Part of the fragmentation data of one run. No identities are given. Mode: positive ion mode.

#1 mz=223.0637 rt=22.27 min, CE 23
**s over 30%** 223.0631
**m 5 to 30%** 50.9371 95.0988

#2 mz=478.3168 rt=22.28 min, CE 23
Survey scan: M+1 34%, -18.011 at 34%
**s over 30%** 74.9454 75.0865 149.0356 171.1199 202.0656 343.9791 472.4624

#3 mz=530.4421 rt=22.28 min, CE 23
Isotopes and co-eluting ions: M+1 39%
**s over 30%** 60.6757 68.7899 109.8139 148.2623 168.6084 216.5792 236.1679 491.7261

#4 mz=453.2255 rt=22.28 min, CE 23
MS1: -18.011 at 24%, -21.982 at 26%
**s over 30%** 453.2234
**m 5 to 30%** 50.0314 234.7876 265.9185 314.9622 367.9355 447.1346

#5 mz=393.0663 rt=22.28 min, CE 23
**s over 30%** 89.0439 89.0595 129.0231 195.9342 268.9622 285.0664 308.9755

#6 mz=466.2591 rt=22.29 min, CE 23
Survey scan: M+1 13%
**s over 30%** 51.0028 67.9101 120.8858 202.0656 215.9657 233.0759 244.7353 375.3298

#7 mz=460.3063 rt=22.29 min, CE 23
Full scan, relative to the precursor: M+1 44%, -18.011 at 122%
**s over 30%** 55.9777 104.9089 109.1453 112.9957 232.8352

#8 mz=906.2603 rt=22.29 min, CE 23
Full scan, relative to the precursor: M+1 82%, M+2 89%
**s over 30%** 98.9183 102.1206 107.9668 113.9229 299.0629 392.7527 429.0892 435.8798

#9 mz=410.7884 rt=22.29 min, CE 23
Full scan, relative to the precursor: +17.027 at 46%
**s over 30%** 50.8920 56.7952 57.4232 62.1211 66.4561 71.4686 122.4479 135.7119 210.6499 213.3436 283.9516 298.6075 338.8025

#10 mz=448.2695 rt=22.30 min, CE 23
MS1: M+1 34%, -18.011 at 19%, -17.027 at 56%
**s over 30%** 54.1094 57.7067 59.4806 61.7772 64.5464 73.2949 77.6761 78.6638 98.4706 122.3432 128.5244 131.5159 191.5081 207.4401 310.1023 359.4709

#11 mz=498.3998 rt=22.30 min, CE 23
**s over 30%** 84.9624 112.9851 147.8392 262.1625

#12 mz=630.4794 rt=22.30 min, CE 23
**s over 30%** 75.9097 92.1286 183.0092 267.9129 301.1586 312.9281 386.8589 388.8268 550.6065 570.0104 574.0200

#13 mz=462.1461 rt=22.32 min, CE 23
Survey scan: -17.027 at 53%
**s over 30%** 72.0741 144.1696 202.7718 276.7992 295.3120

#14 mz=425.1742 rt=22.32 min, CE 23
**s over 30%** 425.1747
**m 5 to 30%** 105.0741 158.0329 164.8334 164.9203 203.9774 222.7671 325.0975 348.3608 349.9479

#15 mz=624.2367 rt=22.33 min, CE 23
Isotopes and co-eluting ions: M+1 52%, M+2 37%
**s over 30%** 75.0393 75.8911 88.9780 94.9183 160.0986 219.9806 239.0959 274.1151 369.1224

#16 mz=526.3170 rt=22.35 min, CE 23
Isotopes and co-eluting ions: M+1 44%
**s over 30%** 116.1139 133.0854 166.8729 206.0940 233.0280 239.1166 251.3094 273.9860 327.2022

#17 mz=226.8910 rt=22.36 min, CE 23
**s over 30%** 90.9767 135.1130 149.0857 182.2091 226.8910

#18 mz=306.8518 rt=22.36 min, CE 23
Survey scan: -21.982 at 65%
**s over 30%** 164.9205 306.8521
**m 5 to 30%** 80.9640 166.0333 179.1596 202.0890 205.0360 301.2336

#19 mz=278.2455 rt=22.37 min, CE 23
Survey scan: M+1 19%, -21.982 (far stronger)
**s over 30%** 199.1181 203.9469 239.8519 278.2462

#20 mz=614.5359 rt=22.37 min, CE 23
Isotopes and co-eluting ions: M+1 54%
**s over 30%** 101.1002 357.0682 499.8599 576.4479

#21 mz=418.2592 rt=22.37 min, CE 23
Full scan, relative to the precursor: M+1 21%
**s over 30%** 50.4427 61.6375 70.5111 73.2818 128.5409 155.1771 179.3736 251.7622 287.1348

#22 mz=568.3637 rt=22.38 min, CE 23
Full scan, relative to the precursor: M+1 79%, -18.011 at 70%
**s over 30%** 251.0178 300.3063 349.3226 461.1485

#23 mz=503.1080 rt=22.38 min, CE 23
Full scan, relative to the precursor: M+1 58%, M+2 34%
**s over 30%** 167.0557 221.0840 281.0506 299.0616 415.0361
**m 5 to 30%** 104.0888 154.8953 201.8203

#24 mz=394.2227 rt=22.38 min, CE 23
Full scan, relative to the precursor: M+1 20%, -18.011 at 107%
**s over 30%** 56.0202 68.9701 158.0726 198.8214

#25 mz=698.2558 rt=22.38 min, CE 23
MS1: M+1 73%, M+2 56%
**s over 30%** 169.1710 221.0848 224.1087 239.0940 271.9604 295.1029 325.8508 335.8763 339.7442 369.1230 620.7479 622.1604

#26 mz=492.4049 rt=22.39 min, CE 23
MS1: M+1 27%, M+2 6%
**s over 30%** 89.9356 162.1800 194.2136 261.7075 299.3034 331.7059 396.7440 477.5341

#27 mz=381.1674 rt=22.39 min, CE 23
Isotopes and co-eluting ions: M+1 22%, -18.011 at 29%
**s over 30%** 381.1671
**w up to 5%** 130.9576 147.9756 202.0657 239.8533 316.3316 357.8697

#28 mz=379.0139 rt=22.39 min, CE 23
**s over 30%** 128.1608 145.0947 179.0943 198.1549

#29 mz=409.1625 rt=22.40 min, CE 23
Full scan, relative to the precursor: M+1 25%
**s over 30%** 409.1627
**m 5 to 30%** 126.1464 164.9200 202.0889 212.9381

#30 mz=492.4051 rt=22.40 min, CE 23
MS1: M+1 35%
**s over 30%** 54.3970 62.2279 70.6448 70.7435 80.5955 150.4924 209.1179 411.0926

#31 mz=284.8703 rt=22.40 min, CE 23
**s over 30%** 77.0400 148.0718 164.9203

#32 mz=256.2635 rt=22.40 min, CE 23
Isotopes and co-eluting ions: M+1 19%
**s over 30%** 256.2634
**w up to 5%** 88.0757

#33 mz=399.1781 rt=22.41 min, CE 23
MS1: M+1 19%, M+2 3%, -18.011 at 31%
**s over 30%** 399.1779
**w up to 5%** 116.1071 117.9860 135.8601 202.0655

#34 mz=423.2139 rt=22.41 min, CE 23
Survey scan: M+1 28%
**s over 30%** 423.2141
**w up to 5%** 50.0011 84.9595 85.9550 129.9188

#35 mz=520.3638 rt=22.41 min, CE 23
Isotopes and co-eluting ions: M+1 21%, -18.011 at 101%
**s over 30%** 72.9932 181.9111 202.0657 228.7410 235.2295 392.1152

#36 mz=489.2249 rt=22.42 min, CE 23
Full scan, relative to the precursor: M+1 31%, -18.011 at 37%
**s over 30%** 489.2247
**w up to 5%** 101.8604 179.9155 193.8470 234.9637 243.2805 273.7542 418.9962 478.7199

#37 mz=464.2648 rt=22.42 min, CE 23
**s over 30%** 57.3534 131.3958 144.9596 164.4960 223.3953 300.7542

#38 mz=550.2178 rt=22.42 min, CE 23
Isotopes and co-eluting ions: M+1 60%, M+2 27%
**s over 30%** 77.2856 81.2046 87.8078 101.6004 143.0097 145.5505 303.1313 362.5181

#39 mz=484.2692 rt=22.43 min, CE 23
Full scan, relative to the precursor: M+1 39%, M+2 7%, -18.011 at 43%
**s over 30%** 215.0278 262.7677 484.2749
**m 5 to 30%** 149.8242 196.1703

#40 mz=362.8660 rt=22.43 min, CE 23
**s over 30%** 91.0834 137.1458 294.8790

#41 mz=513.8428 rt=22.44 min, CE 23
**s over 30%** 68.0115 120.8604 309.1460 374.4395 413.9913

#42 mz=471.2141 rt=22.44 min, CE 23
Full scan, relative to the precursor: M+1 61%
**s over 30%** 471.2143
**m 5 to 30%** 108.0246 112.1368 158.9549 334.4111

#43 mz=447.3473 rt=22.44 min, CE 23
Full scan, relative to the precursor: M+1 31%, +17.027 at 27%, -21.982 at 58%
**s over 30%** 52.9816 188.2005 202.0658 258.2645 283.2144 413.0120 429.1451

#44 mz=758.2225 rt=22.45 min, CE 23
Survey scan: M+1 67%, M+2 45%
**s over 30%** 281.0510 299.0618 355.0703 359.0288 415.0360 429.0887 503.1075
**m 5 to 30%** 149.0451 164.9208 167.0558 221.0843 225.0427 239.0955 295.1037 341.0194 758.2304
**w up to 5%** 125.9563 169.8098 348.0890

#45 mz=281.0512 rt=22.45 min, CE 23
**s over 30%** 99.1364 185.9042 206.9847 281.0513

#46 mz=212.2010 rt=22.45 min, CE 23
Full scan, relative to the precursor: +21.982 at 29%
**s over 30%** 212.2008
**m 5 to 30%** 56.9222 76.9221

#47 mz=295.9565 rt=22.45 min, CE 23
**s over 30%** 61.9794 120.1449 130.8870 202.0656

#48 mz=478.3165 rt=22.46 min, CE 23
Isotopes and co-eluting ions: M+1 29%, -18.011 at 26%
**s over 30%** 117.9736 166.1463 182.9933 257.0564 304.3681

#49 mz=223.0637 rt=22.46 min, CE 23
**s over 30%** 223.0636
**m 5 to 30%** 76.0667 103.0707 107.0716

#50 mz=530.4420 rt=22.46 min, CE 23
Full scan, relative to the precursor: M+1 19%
**s over 30%** 59.6547 68.3778 97.5498 105.4152 126.7638 138.4042 152.7340 431.8013

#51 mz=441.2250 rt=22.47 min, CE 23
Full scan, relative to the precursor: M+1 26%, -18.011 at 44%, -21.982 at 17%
**s over 30%** 441.2244
**w up to 5%** 138.0647 150.9249 156.9393 230.1431 269.9636 330.2247 340.8456 346.7544

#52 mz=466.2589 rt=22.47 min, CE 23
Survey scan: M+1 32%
**s over 30%** 84.0281 85.9039 91.9485 161.9371 197.0656 334.0941 447.7487 458.1933

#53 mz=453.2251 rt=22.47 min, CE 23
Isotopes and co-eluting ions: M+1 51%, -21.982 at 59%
**s over 30%** 453.2246
**m 5 to 30%** 107.8866 224.0556 379.9861 408.7893

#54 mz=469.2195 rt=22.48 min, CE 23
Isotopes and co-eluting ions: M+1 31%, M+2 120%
**s over 30%** 469.2180
**m 5 to 30%** 72.9284 80.8705 101.9321 407.8876 452.8494

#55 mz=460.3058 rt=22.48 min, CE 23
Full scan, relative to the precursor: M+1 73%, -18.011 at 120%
**s over 30%** 93.8852 98.0427 106.9560 126.8949 167.8041 437.1946

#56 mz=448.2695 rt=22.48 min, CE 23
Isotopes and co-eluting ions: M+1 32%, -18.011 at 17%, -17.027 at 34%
**s over 30%** 53.0366 58.9290 77.8837 95.8700

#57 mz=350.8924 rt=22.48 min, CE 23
**s over 30%** 75.0637 111.0857 140.0941 158.1467 326.7338

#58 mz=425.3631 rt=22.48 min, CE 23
**s over 30%** 425.3629
**m 5 to 30%** 61.9715 142.0769 179.7795 334.2016 422.0775

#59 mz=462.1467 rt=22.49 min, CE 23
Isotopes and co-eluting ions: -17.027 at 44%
**s over 30%** 51.8949 164.9211 206.1451 333.4043

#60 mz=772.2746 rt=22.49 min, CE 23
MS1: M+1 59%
**s over 30%** 91.0605 95.8951 199.9923 608.7204

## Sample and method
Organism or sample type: Homo sapiens
Mass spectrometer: Thermo Orbitrap Exploris 240
Sample: strain: HFF-hTERT fibroblasts; material: cultured fibroblast cells; time: 48 hours post infection; treatment: HCMV infection (TB40/E-GFP); sample source: Primary human fibroblast cells (HFF)
Data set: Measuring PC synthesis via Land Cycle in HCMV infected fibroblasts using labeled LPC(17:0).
